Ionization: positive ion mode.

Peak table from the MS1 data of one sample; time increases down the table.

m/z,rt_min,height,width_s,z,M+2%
107.959,0.05,1.5e1,6,-,-
182.976,0.07,1.8e1,3,-,-
145.933,0.08,2.9e1,3,-,-
138.986,0.08,5.1e0,4,-,-
186.956,0.12,3.2e1,9,-,-
143.961,0.14,2.7e1,5,-,-
117.939,0.14,2.5e1,16,-,-
142.964,0.14,1.5e1,10,-,-
163.940,0.14,7.1e0,4,-,-
114.980,0.14,1.5e1,4,-,-
158.004,0.17,1.9e1,10,-,-
101.970,0.17,6.1e0,3,-,-
171.152,0.19,5.1e0,2,-,-
163.944,0.21,1.1e1,9,-,-
111.982,0.24,7.1e0,6,-,-
107.960,0.25,1.2e1,5,-,-
102.018,0.26,1.1e1,7,-,-
303.871,0.26,1.1e1,6,-,-
114.971,0.28,1.2e1,8,-,-
156.967,0.28,8.1e0,6,-,-
195.907,0.29,6.1e0,9,-,-
135.956,0.30,1.7e1,6,-,-
111.988,0.30,1.0e1,4,-,-
107.960,0.30,1.0e1,4,-,-
258.882,0.31,1.5e1,7,-,-
146.945,0.34,9.1e0,5,-,-
138.979,0.34,6.1e0,5,-,-
145.941,0.36,3.5e1,4,-,-
107.001,0.36,6.1e0,4,-,-
111.026,0.37,5.1e0,4,-,-
140.959,0.39,5.8e0,6,-,-
184.985,0.40,6.3e0,3,-,-
143.963,0.41,3.2e1,18,-,-
149.957,0.41,7.3e0,3,-,-
117.942,0.42,2.8e1,16,-,-
158.006,0.44,1.8e1,5,-,-
297.078,0.45,8.1e0,4,-,-
112.961,0.47,1.8e1,4,-,-
281.039,0.47,9.9e0,5,-,-
135.954,0.48,1.4e1,4,-,-
102.101,0.49,5.9e0,5,-,-
106.999,0.50,8.0e0,4,-,-
117.942,0.51,2.4e1,8,-,-
142.963,0.52,1.7e1,6,-,-
118.946,0.52,1.6e1,4,-,-
262.861,0.52,1.3e1,6,-,-
163.945,0.52,8.1e0,5,-,-
137.966,0.52,6.1e0,5,-,-
154.968,0.52,1.1e1,8,-,-
130.972,0.53,5.0e1,16,-,-
186.959,0.53,3.3e1,15,-,-
142.968,0.53,1.5e1,6,-,-
195.917,0.53,7.1e0,4,-,-
102.096,0.53,6.1e0,2,-,-
146.938,0.54,6.8e0,2,-,-
145.934,0.55,2.5e1,5,-,-
100.942,0.56,6.4e0,5,-,-
154.965,0.56,6.1e0,4,-,-
208.939,0.57,6.1e0,3,-,-
149.948,0.58,8.1e0,5,-,-
130.007,0.58,7.1e0,3,-,-
101.968,0.58,6.9e0,6,-,-
258.875,0.59,1.3e1,3,-,-
143.965,0.62,2.7e1,10,-,-
118.948,0.62,1.8e1,4,-,-
111.977,0.62,9.1e0,3,-,-
100.939,0.62,6.1e0,4,-,-
145.931,0.63,2.6e1,4,-,-
159.964,0.63,1.7e1,4,-,-
112.967,0.63,1.3e1,5,-,-
107.956,0.63,1.1e1,3,-,-
146.167,0.68,3.6e1,2,-,-
129.148,0.68,1.0e1,3,-,-
116.991,0.69,1.8e1,3,-,-
100.031,0.70,5.0e1,4,-,-
526.864,0.70,4.2e1,3,-,-
525.876,0.70,3.9e1,3,-,-
452.874,0.70,3.1e1,3,-,-
152.040,0.70,3.1e1,3,-,-
450.862,0.70,2.3e1,4,-,-
711.756,0.70,1.3e1,3,-,-
582.854,0.70,1.2e1,4,-,-
117.951,0.71,4.2e1,4,-,-
411.904,0.71,4.2e1,4,-,-
149.958,0.71,2.9e1,4,-,-
105.011,0.71,2.7e1,3,-,-
156.018,0.71,2.2e1,4,-,-
153.952,0.71,1.2e1,4,-,-
301.887,0.72,4.1e1,2,-,-
113.972,0.72,3.2e1,4,-,-
130.025,0.72,2.3e1,5,-,-
158.967,0.72,2.1e1,3,-,-
105.969,0.72,1.4e1,3,-,-
110.323,0.72,9.1e0,3,-,-
798.723,0.72,6.1e0,3,-,-
123.045,0.73,4.1e1,4,-,-
170.070,0.73,1.2e1,4,-,-
417.824,0.74,2.7e1,4,-,-
630.650,0.77,3.6e1,2,-,-
1076.420,0.77,3.6e1,2,-,-
1158.368,0.78,4.6e1,3,-,-
949.487,0.79,3.1e1,3,-,-
921.491,0.80,4.6e1,2,-,-
298.980,0.85,4.2e1,3,-,-
570.778,0.85,3.9e1,3,-,-
510.757,0.85,3.1e1,4,-,-
176.892,0.85,2.4e1,4,-,-
247.052,0.86,2.1e1,3,-,-
118.093,0.87,4.8e1,2,-,-
105.114,0.87,2.8e1,4,-,-
502.792,0.87,1.7e1,3,-,-
495.834,0.88,9.1e0,5,-,-
446.714,0.89,1.4e1,3,-,-
161.095,0.92,4.5e1,4,-,-
129.059,0.92,2.2e1,2,-,-
134.049,0.94,5.1e1,5,-,-
133.065,0.94,3.2e1,5,-,-
462.155,0.94,3.1e1,2,-,-
104.078,0.94,1.4e1,3,-,-
696.175,0.95,5.0e1,2,-,-
382.849,0.95,4.5e1,3,-,-
115.043,0.95,2.2e1,4,-,-
136.065,0.96,4.3e1,2,-,-
491.150,0.96,3.3e1,3,-,-
272.166,0.96,2.5e1,3,-,-
1543.222,0.96,2.4e1,5,-,-
775.090,0.96,4.2e1,3,-,-
337.076,0.96,3.5e1,3,-,-
673.136,0.96,3.0e1,2,-,-
247.038,0.98,3.3e1,5,-,-
553.022,0.98,3.0e1,3,-,-
499.084,0.98,2.8e1,3,-,-
138.055,0.98,2.1e1,4,-,-
592.953,0.98,9.1e0,5,-,-
531.033,0.99,4.6e1,4,-,-
496.999,1.00,1.9e1,4,-,-
141.967,1.01,1.9e1,6,-,-
315.922,1.01,1.7e1,3,-,-
321.952,1.02,2.6e1,4,-,-
432.999,1.02,2.4e1,3,-,-
146.103,1.02,6.1e0,6,-,-
230.989,1.03,1.3e1,6,-,-
291.017,1.03,1.3e1,5,-,-
139.037,1.03,8.2e0,4,-,-
138.059,1.05,1.7e1,9,-,-
152.061,1.05,1.1e1,3,-,-
323.989,1.07,1.9e1,5,-,-
277.023,1.07,4.1e1,6,-,-
396.012,1.07,3.1e1,3,-,-
322.964,1.08,3.4e1,7,-,-
129.024,1.08,7.2e0,3,-,-
494.987,1.10,2.1e1,3,-,-
278.960,1.10,1.5e1,6,-,-
219.021,1.11,1.4e1,3,-,-
141.962,1.12,2.9e1,6,-,-
215.970,1.12,1.3e1,5,-,-
367.977,1.12,1.0e1,3,-,-
139.046,1.12,1.5e1,4,-,-
533.042,1.12,6.1e0,5,-,-
110.017,1.13,7.1e0,9,-,-
102.060,1.16,6.0e0,4,-,-
275.981,1.17,3.6e1,4,-,-
382.063,1.18,2.0e1,7,-,-
169.991,1.18,1.0e1,7,-,-
143.038,1.18,9.1e0,7,-,-
157.014,1.20,1.7e1,2,-,-
143.965,1.20,1.2e1,4,-,-
145.935,1.21,8.1e0,5,-,-
130.973,1.22,3.1e1,4,-,-
115.968,1.22,6.1e0,7,-,-
113.970,1.23,3.6e1,26,-,-
185.956,1.23,1.0e1,4,-,-
152.061,1.23,2.5e1,5,-,-
135.951,1.25,6.1e0,4,-,-
154.968,1.25,5.6e0,5,-,-
101.030,1.26,1.3e1,2,-,-
217.954,1.28,1.7e1,3,-,-
182.959,1.28,1.0e1,3,-,-
158.007,1.28,8.1e0,11,-,-
308.084,1.29,3.5e1,3,-,-
136.067,1.29,3.2e1,6,-,-
117.938,1.29,1.5e1,4,-,-
161.091,1.30,2.6e1,4,-,-
116.075,1.30,8.5e0,5,-,-
346.115,1.30,5.1e0,3,-,-
128.956,1.31,4.1e1,18,-,-
161.096,1.32,3.1e1,5,-,-
104.110,1.33,1.9e1,9,-,-
463.957,1.33,1.1e1,4,-,-
443.935,1.33,9.1e0,4,-,-
130.972,1.34,3.3e1,8,-,-
134.049,1.34,7.5e0,3,-,-
139.965,1.34,6.3e0,4,-,-
143.961,1.34,1.9e1,6,-,-
447.951,1.35,7.1e0,6,-,-
187.016,1.35,6.4e0,5,-,-
112.974,1.35,6.1e0,5,-,-
115.043,1.36,1.3e1,3,-,-
186.008,1.36,1.2e1,3,-,-
465.946,1.38,2.3e1,6,-,-
131.036,1.38,7.7e0,4,-,-
297.071,1.40,8.1e0,5,-,-
191.016,1.40,1.7e1,3,-,-
123.058,1.40,1.4e1,4,-,-
152.060,1.41,1.4e1,3,-,-
273.940,1.44,1.8e1,5,-,-
212.941,1.45,1.3e1,5,-,-
466.950,1.45,9.5e0,3,-,-
186.959,1.45,7.1e0,4,-,-
431.940,1.46,1.8e1,5,-,-
123.014,1.46,1.7e1,5,-,-
433.954,1.46,1.1e1,3,-,-
320.145,1.46,1.1e1,4,-,-
307.042,1.46,6.1e0,4,-,-
338.079,1.47,3.4e1,5,-,-
187.024,1.47,2.9e1,3,-,-
453.952,1.47,1.3e1,8,-,-
147.072,1.47,7.1e0,4,-,-
439.970,1.48,5.0e1,4,-,-
222.063,1.48,4.6e1,5,-,-
228.050,1.48,3.8e1,3,-,-
406.126,1.48,3.8e1,3,-,-
189.125,1.48,3.2e1,3,-,-
446.937,1.48,1.5e1,3,-,-
308.079,1.48,9.1e0,3,-,-
394.972,1.49,4.4e1,3,-,-
147.036,1.49,3.6e1,3,-,-
391.968,1.49,2.6e1,4,-,-
173.961,1.49,6.1e0,4,-,-
263.952,1.50,4.1e1,3,-,-
366.977,1.50,1.8e1,4,-,-
155.970,1.50,7.1e0,4,-,-
201.954,1.51,3.3e1,2,-,-
346.108,1.51,1.9e1,4,-,-
188.098,1.51,1.7e1,4,-,-
166.079,1.51,8.3e0,5,-,-
139.964,1.55,9.1e0,4,-,-
130.972,1.56,4.2e1,9,-,-
114.975,1.57,1.6e1,5,-,-
182.963,1.57,1.4e1,9,-,-
263.955,1.58,1.3e1,5,-,-
186.962,1.59,1.7e1,5,-,-
211.964,1.61,2.1e1,2,-,-
385.052,1.62,1.0e1,4,-,-
102.098,1.62,9.5e0,2,-,-
514.107,1.64,1.4e1,4,-,-
322.574,1.65,2.0e1,3,-,-
259.951,1.65,1.1e1,4,-,-
281.041,1.65,7.1e0,6,-,-
322.566,1.66,2.7e1,7,2,-
166.060,1.66,2.6e1,8,1,-
106.996,1.66,7.0e0,6,-,-
121.068,1.67,1.3e1,9,-,-
147.046,1.67,9.0e0,6,-,-
130.051,1.67,1.9e1,3,-,-
143.037,1.67,1.3e1,5,-,-
102.021,1.68,9.7e0,3,-,-
262.856,1.68,6.1e0,5,-,-
330.050,1.69,4.3e1,4,-,-
140.961,1.69,9.8e0,5,-,-
190.061,1.70,7.1e0,6,-,-
277.020,1.70,7.0e0,6,-,-
154.977,1.72,9.1e0,5,-,-
143.962,1.73,2.5e1,10,-,-
100.936,1.73,5.1e0,5,-,-
107.959,1.73,1.0e1,6,-,-
158.010,1.74,1.5e1,9,-,-
114.972,1.75,1.9e1,4,-,-
115.970,1.75,6.4e0,4,-,-
130.973,1.76,3.7e1,7,-,-
130.054,1.76,2.3e1,6,-,-
135.948,1.77,1.0e1,5,-,-
128.956,1.78,4.7e1,8,-,-
129.017,1.78,6.1e0,8,-,-
165.060,1.80,1.6e1,4,-,-
117.940,1.80,1.6e1,7,-,-
114.978,1.82,1.5e1,7,-,-
156.967,1.82,8.1e0,3,-,-
245.076,1.83,1.4e1,4,-,-
102.097,1.84,6.4e0,3,-,-
205.032,1.85,3.1e1,4,-,-
276.956,1.85,9.2e0,3,-,-
130.055,1.86,2.3e1,4,-,-
112.957,1.86,9.4e0,5,-,-
145.010,1.86,8.1e0,3,-,-
119.054,1.87,3.0e1,3,-,-
538.097,1.87,1.4e1,5,-,-
117.938,1.87,1.2e1,9,-,-
115.972,1.87,9.1e0,6,-,-
269.154,1.88,3.5e1,4,-,-
213.975,1.88,3.0e1,3,-,-
290.970,1.88,2.7e1,3,-,-
538.089,1.88,2.3e1,4,-,-
666.034,1.88,1.8e1,3,1,-
219.036,1.88,1.3e1,3,-,-
308.578,1.88,1.1e1,4,-,-
281.036,1.88,7.1e0,4,-,-
355.064,1.89,3.7e1,5,-,-
275.006,1.89,1.2e1,4,-,-
113.970,1.89,5.0e1,22,-,-
189.002,1.89,1.5e1,3,-,-
247.126,1.90,2.0e1,3,-,-
129.024,1.90,7.1e0,4,-,-
233.141,1.92,2.1e1,3,-,-
159.028,1.92,1.4e1,3,-,-
128.957,1.93,4.5e1,10,-,-
169.015,1.93,3.0e1,3,-,-
102.099,1.93,6.1e0,4,-,-
111.977,1.93,5.1e0,5,-,-
130.049,1.95,5.1e0,4,-,-
100.516,1.97,6.1e0,2,-,-
237.087,2.00,1.0e1,3,-,-
241.886,2.00,9.1e0,3,-,-
129.958,2.00,6.1e0,5,-,-
140.999,2.00,6.1e0,3,-,-
140.961,2.00,5.1e0,7,-,-
114.977,2.01,2.0e1,5,-,-
116.075,2.04,1.8e1,4,-,-
258.142,2.04,1.5e1,4,-,-
307.564,2.04,6.1e0,4,-,-
120.087,2.06,7.1e0,5,-,-
130.970,2.07,5.0e1,19,-,-
159.965,2.07,9.6e0,8,-,-
112.966,2.08,1.6e1,3,-,-
159.975,2.09,6.1e0,5,-,-
261.134,2.11,2.9e1,3,-,-
143.963,2.11,1.6e1,11,-,-
142.967,2.11,7.1e0,2,-,-
335.145,2.12,7.1e0,3,-,-
140.969,2.14,7.1e0,4,-,-
313.890,2.14,6.1e0,3,-,-
130.012,2.16,1.6e1,4,-,-
202.953,2.16,1.5e1,6,-,-
386.000,2.16,6.3e0,3,-,-
123.048,2.16,7.1e0,3,-,-
102.102,2.17,6.1e0,2,-,-
159.962,2.18,1.4e1,5,-,-
101.050,2.18,6.1e0,2,-,-
258.871,2.18,6.1e0,7,-,-
111.986,2.19,9.5e0,6,-,-
568.106,2.20,4.5e1,3,-,-
100.515,2.20,6.1e0,8,-,-
193.933,2.22,7.1e0,3,-,-
150.058,2.22,3.3e1,3,-,-
166.083,2.22,5.1e0,4,-,-
171.988,2.24,6.4e0,4,-,-
137.972,2.25,5.9e0,4,-,-
186.958,2.27,3.2e1,6,-,-
169.969,2.27,1.1e1,5,-,-
115.966,2.27,1.0e1,7,-,-
131.977,2.27,5.9e0,4,-,-
241.891,2.28,9.1e0,3,-,-
110.024,2.28,8.4e0,4,-,-
171.148,2.28,7.1e0,4,-,-
140.043,2.29,8.2e0,4,-,-
145.937,2.31,1.5e1,7,-,-
140.965,2.31,7.1e0,3,-,-
130.013,2.33,1.2e1,4,-,-
112.964,2.33,1.2e1,5,-,-
388.207,2.33,1.2e1,4,-,-
143.961,2.34,9.5e0,3,-,-
120.086,2.34,7.1e0,4,-,-
115.969,2.35,1.5e1,4,-,-
303.875,2.35,6.1e0,5,-,-
110.021,2.38,1.1e1,7,-,-
186.962,2.39,3.0e1,4,-,-
166.090,2.39,6.9e0,3,-,-
185.947,2.39,5.2e0,4,-,-
171.150,2.39,5.1e0,4,-,-
117.939,2.40,1.4e1,5,-,-
186.957,2.43,3.3e1,21,-,-
121.093,2.43,1.8e1,5,-,-
102.021,2.43,1.6e1,14,-,-
114.975,2.44,1.1e1,5,-,-
142.964,2.44,9.6e0,7,-,-
140.956,2.44,7.1e0,2,-,-
169.052,2.44,1.6e1,4,-,-
120.089,2.46,5.2e0,5,-,-
115.971,2.48,1.4e1,7,-,-
110.024,2.48,9.1e0,6,-,-
141.966,2.49,4.5e1,4,-,-
159.965,2.49,1.4e1,7,-,-
100.515,2.49,1.1e1,4,-,-
102.017,2.50,1.1e1,5,-,-
321.031,2.51,2.2e1,4,-,-
243.980,2.51,2.0e1,5,-,-
182.960,2.52,1.3e1,6,-,-
161.963,2.52,1.2e1,4,-,-
307.008,2.52,5.8e0,3,-,-
112.021,2.53,9.1e0,10,-,-
114.978,2.54,1.3e1,4,-,-
115.970,2.54,1.3e1,5,-,-
131.052,2.55,3.7e1,3,-,-
149.062,2.55,2.6e1,3,-,-
130.013,2.57,1.2e1,4,-,-
128.953,2.58,4.5e1,6,-,-
117.942,2.58,1.1e1,4,-,-
158.002,2.59,3.7e1,4,-,-
100.511,2.60,7.1e0,5,-,-
236.938,2.64,9.1e0,10,-,-
